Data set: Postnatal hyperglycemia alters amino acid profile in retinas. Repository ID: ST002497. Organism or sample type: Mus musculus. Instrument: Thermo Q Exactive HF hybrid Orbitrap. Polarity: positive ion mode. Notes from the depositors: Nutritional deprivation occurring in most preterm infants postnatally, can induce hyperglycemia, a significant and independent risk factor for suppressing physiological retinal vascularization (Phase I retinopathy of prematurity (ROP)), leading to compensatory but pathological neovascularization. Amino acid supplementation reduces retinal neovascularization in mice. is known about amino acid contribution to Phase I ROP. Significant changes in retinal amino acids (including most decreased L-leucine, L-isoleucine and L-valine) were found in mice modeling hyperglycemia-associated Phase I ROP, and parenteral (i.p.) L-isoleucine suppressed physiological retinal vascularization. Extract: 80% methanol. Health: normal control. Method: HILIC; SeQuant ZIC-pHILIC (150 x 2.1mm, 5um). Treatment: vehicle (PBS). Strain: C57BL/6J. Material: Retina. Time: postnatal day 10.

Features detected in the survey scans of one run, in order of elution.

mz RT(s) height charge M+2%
267.8093 349 4.8e4 - -
133.8413 349 4.1e4 - -
226.1900 349 3.8e4 - -
294.0999 351 3.9e5 1 -
267.8640 351 2.8e5 - -
269.1849 351 2.8e5 - -
277.1837 351 2.4e5 - -
268.3406 351 2.2e5 - -
136.0900 351 2.1e5 - -
119.0355 351 1.9e5 - -
271.5984 351 1.6e5 - -
371.0812 351 1.3e5 - -
293.1034 351 1.3e5 - -
272.5982 351 1.2e5 - -
268.4209 351 1.1e5 - -
312.0675 351 8.5e4 - -
164.0558 351 8.4e4 - -
557.1824 351 6.9e4 - -
279.2475 351 5.0e4 - -
267.7081 351 4.6e4 - -
157.0771 351 3.9e4 - -
267.7882 352 9.0e4 - -
543.1865 352 8.1e4 - -
268.4089 352 7.1e4 - -
904.7654 352 4.8e4 - -
461.6182 352 4.7e4 - -
222.7942 353 9.7e4 - -
269.3141 353 8.7e4 - -
235.0121 353 6.2e4 - -
271.1109 354 2.2e5 - -
133.9987 354 1.6e5 - -
267.7856 354 1.1e5 - -
160.0617 354 9.2e4 - -
266.9007 354 9.1e4 - -
172.1523 354 8.8e4 - -
267.8008 354 7.0e4 - -
109.0512 354 6.0e4 - -
186.1140 354 5.0e4 - -
353.4268 354 4.8e4 - -
97.0401 354 4.8e4 - -
388.1037 354 4.8e4 - -
209.0412 356 9.0e4 - -
89.0255 356 8.4e4 - -
178.0717 356 7.4e4 - -
268.4105 356 6.7e4 - -
213.0302 356 6.0e4 - -
904.7764 356 5.4e4 - -
280.0900 356 4.9e4 - -
257.1133 357 8.5e4 - -
177.9906 357 8.4e4 - -
242.2225 357 5.5e4 - -
135.0241 357 4.8e4 - -
266.8935 359 8.7e4 - -
155.0814 359 6.8e4 - -
140.0298 359 6.4e4 - -
373.0810 359 5.1e4 - -
91.0259 360 2.6e5 - -
90.0179 360 1.2e5 - -
276.1071 360 9.4e4 - -
67.1507 360 6.6e4 - -
268.4229 360 6.3e4 - -
130.0864 360 5.7e4 - -
129.0659 360 5.0e4 - -
339.3447 360 4.4e4 - -
185.1106 361 4.3e5 - -
175.0535 361 4.0e5 - -
84.0644 361 1.1e5 - -
135.0265 361 1.1e5 - -
100.0220 361 9.7e4 - -
180.1017 361 8.8e4 - -
200.1391 361 7.7e4 - -
199.9727 361 7.7e4 - -
203.1105 361 4.3e4 - -
628.3188 361 4.1e4 - -
258.1080 362 1.4e5 - -
222.7921 362 5.3e4 - -
176.0375 362 4.7e4 - -
495.2002 362 4.3e4 - -
134.0557 364 1.5e5 - -
99.0558 364 8.9e4 - -
268.2635 364 8.4e4 - -
177.0882 364 7.8e4 - -
304.9154 364 7.6e4 - -
179.0608 364 5.0e4 - -
92.0375 365 4.6e5 - -
136.0903 365 2.9e5 - -
220.1761 365 2.7e5 - -
225.9478 365 2.6e5 - -
221.1150 365 9.7e4 - -
238.1072 365 8.9e4 - -
247.1107 365 6.1e4 - -
220.0580 366 2.7e5 1 -
234.9822 366 4.9e4 - -
136.0335 367 3.0e5 - -
314.0911 367 5.9e4 - -
311.1265 369 1.0e5 - -
212.1516 369 4.4e4 - -
234.9175 369 4.0e4 - -
184.0967 370 2.0e5 - -
355.1720 370 1.9e5 1 -
264.0818 370 1.9e5 - -
246.1142 370 1.4e5 - -
461.2102 370 1.2e5 - -
274.1641 370 8.9e4 - -
124.0395 370 6.9e4 - -
453.1874 370 4.5e4 - -
172.1331 370 3.8e4 - -
160.0967 371 3.7e5 1 -
126.0664 371 3.4e5 - -
139.0178 371 2.8e5 - -
258.0738 371 9.4e4 - -
168.9459 371 5.7e4 - -
305.9230 371 5.4e4 - -
304.0742 371 4.1e4 - -
303.9247 372 1.5e5 - -
324.0912 372 9.2e4 - -
136.0323 374 2.9e5 1 -
220.0572 374 1.8e5 - -
271.0920 375 3.9e5 - -
215.1388 375 1.8e5 - -
293.0739 375 1.4e5 - -
127.0728 375 1.4e5 - -
310.1758 375 7.8e4 1 -
97.9919 375 5.3e4 - -
158.1175 376 3.7e5 - -
178.0531 376 3.1e5 1 5
276.1261 376 1.5e5 - -
162.9843 376 4.5e4 - -
74.0607 378 1.5e5 - -
188.0540 379 5.2e4 - -
90.0556 381 4.4e5 - -
114.1326 382 4.6e4 - -
113.9997 382 4.5e4 - -
146.0811 383 4.8e5 1 -
114.0442 383 3.1e5 - -
211.9962 383 1.8e5 - -
275.0746 383 9.9e4 - -
114.0882 385 3.9e5 - -
187.1439 385 5.7e4 - -
226.0683 385 4.8e4 - -
136.0483 386 3.6e5 - -
279.1308 386 8.9e4 - -
138.0549 386 4.8e4 - -
167.0693 386 4.3e4 - -
86.0607 388 3.2e5 - -
227.1248 388 2.6e5 1 -
168.0324 388 1.7e5 - -
126.0221 388 1.5e5 - -
171.0763 388 1.3e5 - -
190.0142 388 1.0e5 - -
311.0223 388 3.8e4 - -
115.0635 389 4.2e5 1 -
200.0915 389 8.4e4 - -
325.1535 389 7.0e4 - -
186.0758 389 6.1e4 - -
380.1172 389 5.7e4 - -
255.0405 389 4.9e4 - -
240.0838 389 4.8e4 - -
250.0506 390 1.4e5 - -
176.0916 390 8.5e4 - -
206.0479 390 8.2e4 - -
192.0863 390 5.2e4 - -
434.0838 390 4.1e4 - -
114.0438 392 3.2e5 1 -
289.0402 392 2.8e5 1 -
218.0793 392 9.1e4 - -
85.0290 392 5.7e4 - -
261.1207 392 5.0e4 - -
202.1546 392 4.4e4 - -
114.0883 393 4.3e5 - -
218.1965 393 1.0e5 - -
133.0690 393 5.9e4 - -
255.1447 393 5.0e4 - -
143.0815 393 4.4e4 - -
175.1075 393 3.7e4 - -
456.0658 395 3.2e5 1 -
215.0482 395 2.8e5 - -
273.0535 395 2.2e5 1 -
193.0945 395 2.0e5 1 -
326.1455 395 1.7e5 - -
158.0811 395 1.7e5 - -
226.0819 395 1.4e5 - -
486.0764 395 1.2e5 - -
489.1460 395 1.1e5 1 -
295.0355 395 1.1e5 - -
188.0373 395 1.0e5 - -
189.1231 395 7.4e4 - -
317.0175 395 6.5e4 - -
248.0638 395 5.7e4 - -
251.1022 395 5.0e4 - -
242.0065 395 4.5e4 - -
144.1018 395 4.4e4 - -
192.1050 395 4.0e4 - -
561.0870 395 3.9e4 - -
319.1940 395 3.9e4 - -
595.1105 395 3.8e4 - -
95.0609 396 3.4e5 - -
478.1463 396 3.4e5 1 -
511.1283 396 2.6e5 1 -
256.0270 396 2.2e5 1 -
533.1101 396 2.1e5 - -
198.0429 396 9.2e4 - -
212.0401 396 8.9e4 - -
777.1801 396 4.4e4 - -
113.0136 396 4.0e4 - -
180.0323 397 4.7e5 1 30
371.0320 397 1.1e5 - -
105.0428 397 1.1e5 - -
174.0759 397 9.2e4 - -
245.1493 397 6.0e4 - -
468.0656 397 5.7e4 - -
182.0479 397 5.6e4 - -
72.0815 397 4.0e4 - -
241.0867 397 3.8e4 - -
194.0842 399 1.3e5 - -
322.1021 399 1.1e5 - -
413.1233 399 1.1e5 - -
154.0610 399 9.8e4 - -
250.1042 399 6.6e4 - -
152.0375 399 6.4e4 - -
320.0960 399 5.1e4 - -
96.0085 399 5.1e4 - -
194.1173 399 4.2e4 - -
256.1650 399 4.0e4 - -
298.1142 401 4.2e5 1 -
181.0526 401 2.7e5 - -
137.0159 401 2.5e5 - -
318.1907 401 2.0e5 - -
300.1202 401 1.7e5 1 -
144.0653 401 1.0e5 - -
172.1159 401 1.0e5 - -
519.1136 401 9.5e4 1 -
534.1133 401 4.5e4 - -
113.0127 401 4.1e4 - -
158.1174 402 4.2e5 - -
120.1053 402 2.2e5 - -
120.0578 402 2.0e5 - -
192.0685 402 1.3e5 - -
410.1552 402 1.1e5 - -
212.1506 402 1.0e5 - -
158.9924 402 9.8e4 - -
214.0641 402 9.7e4 - -
449.0093 402 8.3e4 - -
97.0766 402 6.6e4 - -
269.0738 402 4.9e4 - -
346.1315 402 4.4e4 - -
590.6588 402 3.7e4 - -
377.1737 404 1.5e5 1 -
70.0658 404 5.6e4 - -
176.0725 404 4.5e4 - -
258.1696 404 4.4e4 - -
136.0869 404 3.7e4 - -
454.1193 406 1.8e5 1 -
251.1246 406 1.7e5 - -
210.0498 406 1.4e5 - -
212.0383 406 8.7e4 - -
188.0678 406 6.9e4 - -
213.0941 406 6.1e4 - -
72.0451 406 5.1e4 - -
128.1014 407 2.4e5 - -
205.0638 407 1.3e5 - -
403.0968 407 1.3e5 - -
331.1646 407 8.2e4 - -
152.1072 407 6.8e4 - -
105.0663 407 5.2e4 - -
404.2176 407 4.8e4 - -
341.1919 407 4.7e4 - -
207.1125 408 4.3e5 - -
149.0596 408 4.0e5 - -
276.1800 408 3.4e5 1 -
160.0246 408 2.4e5 - -
167.0833 408 2.2e5 - -
190.0858 408 2.2e5 - -
159.0632 408 2.0e5 - -
330.0592 408 1.6e5 - -
137.1607 408 1.3e5 - -
231.1699 408 1.1e5 - -
140.0792 408 8.9e4 - -
331.1283 408 8.3e4 - -
178.1173 408 7.0e4 - -
102.0468 408 6.7e4 - -
121.0780 408 6.6e4 - -
294.1541 408 6.0e4 - -
352.1233 408 5.6e4 - -
93.0704 408 5.5e4 - -
305.6593 408 4.5e4 - -
466.0980 408 4.4e4 - -
88.3546 408 4.3e4 - -
102.0554 408 4.2e4 - -
131.0492 410 3.7e5 1 -
144.0807 410 3.3e5 - -
230.1576 410 3.2e5 - -
111.0814 410 2.6e5 - -
246.1331 410 2.5e5 1 -
176.0706 410 1.8e5 - -
227.1386 410 1.4e5 - -
91.0548 410 1.2e5 - -
222.7952 410 1.1e5 - -
166.0087 410 9.0e4 - -
124.0854 410 8.8e4 - -
217.1397 410 8.0e4 - -
175.1160 410 7.5e4 - -
158.0897 410 6.8e4 - -
313.1489 410 6.1e4 - -
129.1310 410 5.7e4 - -
400.2439 410 4.8e4 - -
425.0785 410 4.8e4 - -
137.1028 411 3.1e5 - -
107.0495 411 2.9e5 - -
303.1217 411 2.8e5 1 -
128.1014 411 2.6e5 - -
136.0622 411 1.2e5 - -
307.1507 411 1.1e5 - -
169.0842 411 1.1e5 - -
166.1638 411 8.7e4 - -
148.0754 411 7.5e4 - -
145.0841 411 6.6e4 - -
113.1076 411 4.4e4 - -
312.0508 411 4.3e4 - -
311.1481 413 3.4e5 - -
302.0285 413 1.6e5 - -
149.0231 413 1.6e5 - -
244.0631 413 7.5e4 - -
138.0292 413 6.9e4 - -
136.0377 413 6.8e4 - -
166.2029 413 6.5e4 - -
875.9168 413 4.7e4 - -
207.0793 413 4.5e4 - -
136.6028 414 1.2e5 - -
137.4902 414 1.2e5 - -
224.0380 414 8.6e4 - -
148.0393 414 7.3e4 - -
353.4289 414 6.6e4 - -
232.0634 414 6.5e4 - -
279.2505 414 6.0e4 - -
302.2217 414 5.3e4 - -
157.0777 414 5.1e4 - -
360.0765 414 4.7e4 - -
69.8125 414 3.7e4 - -
370.1151 415 1.6e5 - -
241.9919 415 8.0e4 - -
273.1638 415 7.6e4 - -
353.4252 415 7.5e4 - -
138.0718 415 7.1e4 - -
628.3144 415 6.8e4 - -
461.6180 415 6.6e4 - -
133.8410 415 6.0e4 - -
904.7797 415 5.4e4 - -
275.0908 415 5.0e4 - -
202.2274 415 4.0e4 - -
296.0630 417 3.5e5 - -
274.0809 417 2.4e5 - -
120.0658 417 9.3e4 - -
136.6064 417 8.7e4 - -
252.1226 417 8.6e4 - -
226.1923 417 6.3e4 - -
186.9347 417 6.2e4 - -
100.5293 417 5.1e4 - -
69.8119 417 4.9e4 - -
88.3556 417 4.7e4 - -
115.4031 417 4.7e4 - -
78.2666 417 4.4e4 - -
311.0396 418 3.4e5 - -
136.6053 418 1.4e5 - -
294.9733 418 1.3e5 - -
239.9937 418 1.3e5 - -
137.4874 418 1.2e5 - -
241.1121 418 9.7e4 - -
139.0522 419 4.2e5 1 -
94.0405 419 2.1e5 - -
567.1435 419 1.6e5 - -
160.0616 419 1.2e5 - -
240.2067 419 9.9e4 - -
259.1471 419 7.0e4 - -
297.0723 419 6.4e4 - -
404.1422 419 6.3e4 - -
137.1324 420 4.3e5 - -
145.9853 420 6.2e4 - -
249.0899 420 5.6e4 - -
231.0970 420 3.8e4 - -
164.0374 422 1.2e5 - -
295.1591 422 8.6e4 - -
273.1668 422 6.9e4 - -
876.3191 422 5.8e4 - -
453.0863 422 5.5e4 - -
362.0852 422 4.1e4 - -
182.1034 423 3.5e5 1 -
317.0477 423 2.5e5 - -
294.9748 423 1.1e5 - -
148.0605 423 8.7e4 - -
208.0984 423 6.9e4 - -
256.0115 423 5.4e4 - -
257.0455 423 4.9e4 - -
138.0298 423 4.3e4 - -
159.0644 425 1.4e5 - -
401.2504 425 6.9e4 - -
186.1122 425 5.8e4 - -
206.0446 425 4.3e4 - -
203.1023 426 1.4e5 - -
386.1181 426 9.8e4 - -
